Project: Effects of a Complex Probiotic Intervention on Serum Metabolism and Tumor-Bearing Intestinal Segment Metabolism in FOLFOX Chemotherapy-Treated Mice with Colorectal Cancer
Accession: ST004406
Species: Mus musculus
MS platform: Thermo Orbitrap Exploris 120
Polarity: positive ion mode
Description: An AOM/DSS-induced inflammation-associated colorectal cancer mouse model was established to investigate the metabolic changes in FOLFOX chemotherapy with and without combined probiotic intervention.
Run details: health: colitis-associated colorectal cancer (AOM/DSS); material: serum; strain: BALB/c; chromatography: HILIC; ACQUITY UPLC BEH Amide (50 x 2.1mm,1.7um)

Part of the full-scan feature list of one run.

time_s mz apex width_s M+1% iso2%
181 204.123 5.2e7 3 10 1
181 193.998 4.9e6 5 6 15
182 242.079 6.1e7 3 10 7
182 438.033 9.9e6 3 16 21
182 445.195 9.5e6 2 - -
182 183.005 9.2e6 3 6 8
182 543.172 4.1e6 2 19 -
182 136.940 6.8e7 3 2 15
182 332.894 4.2e7 3 7 30
182 234.917 4.1e7 3 4 22
182 340.056 2.1e7 3 12 14
182 528.848 1.4e7 3 12 43
182 430.871 8.9e6 3 8 36
182 626.825 8.9e6 3 14 38
182 536.010 7.8e6 3 17 29
182 470.806 6.0e6 3 8 39
182 290.883 5.3e6 4 4 27
182 372.829 5.1e6 3 6 37
182 666.760 4.8e6 3 13 41
182 568.783 3.7e6 3 11 39
182 633.987 3.6e6 3 22 36
182 724.802 3.1e6 3 19 57
183 176.875 5.0e7 5 1 23
183 191.982 9.9e6 3 6 15
183 387.936 4.9e6 3 11 28
184 94.930 1.4e7 5 - -
184 116.071 1.1e7 8 5 -
187 120.102 5.4e6 8 5 -
189 198.087 3.8e6 3 9 -
191 248.149 5.2e6 3 12 -
194 151.144 1.1e8 3 6 -
194 76.076 1.0e8 4 0 -
194 160.200 4.2e7 3 6 -
194 85.132 3.2e7 3 - -
194 169.257 5.6e6 4 6 -
194 159.194 5.2e6 3 - -
194 84.126 3.9e6 3 6 3
194 77.079 3.6e6 3 1 -
196 148.043 3.0e6 2 - -
197 98.058 3.1e6 3 - -
197 250.949 9.9e6 3 - -
197 316.920 7.8e6 3 - -
197 832.900 6.5e6 2 - -
197 750.897 5.5e6 2 - -
197 603.931 5.0e6 2 - -
197 668.894 4.7e6 2 - -
197 521.928 4.4e6 2 - -
197 602.922 3.0e6 2 - -
198 84.557 4.8e6 2 - -
199 702.974 7.9e7 6 16 4
199 1030.987 1.6e7 5 26 -
199 785.981 1.3e7 5 20 -
199 1112.990 7.6e6 5 - -
199 703.476 7.1e6 5 - -
199 785.479 6.4e6 5 - -
199 93.669 5.6e6 2 - -
199 949.485 5.3e6 5 154 -
199 580.472 4.3e6 6 - -
199 990.487 4.2e6 5 19 -
199 961.466 3.5e6 5 - -
199 1072.491 3.4e6 5 - -
199 268.998 6.5e8 6 7 1
199 433.004 3.7e8 5 12 3
199 515.007 3.3e8 5 14 3
199 597.010 2.6e8 5 16 4
199 186.995 2.6e8 7 5 1
199 104.992 2.5e8 4 2 -
199 679.013 2.2e8 5 17 5
199 351.001 1.8e8 5 9 2
199 761.016 1.7e8 4 20 5
199 843.019 1.4e8 4 22 6
199 925.022 8.4e7 4 23 6
199 1007.026 5.6e7 4 30 7
199 866.980 5.1e7 5 21 5
199 608.991 4.1e7 5 9 -
199 948.984 3.8e7 5 22 -
199 649.992 3.4e7 5 13 -
199 690.994 3.2e7 5 15 -
199 731.995 2.9e7 5 17 -
199 1089.029 2.9e7 3 27 9
199 772.997 2.6e7 5 16 -
199 813.998 2.4e7 5 49 -
199 802.017 2.2e7 4 21 -
199 720.015 2.2e7 4 46 -
199 855.000 2.2e7 4 18 -
199 884.021 1.8e7 3 54 -
199 937.003 1.6e7 4 18 -
199 568.491 1.5e7 5 6 -
199 966.024 1.4e7 3 23 -
199 978.005 1.3e7 4 26 -
199 609.492 1.3e7 5 7 -
199 1171.032 1.2e7 3 33 8
199 732.497 1.2e7 5 10 -
199 75.446 1.1e7 4 - -
199 1019.007 1.1e7 4 26 -
199 527.489 1.1e7 5 34 -
199 773.498 1.1e7 5 12 -
199 638.012 1.1e7 4 39 -
199 802.519 1.0e7 4 - -
199 761.518 9.6e6 3 - -
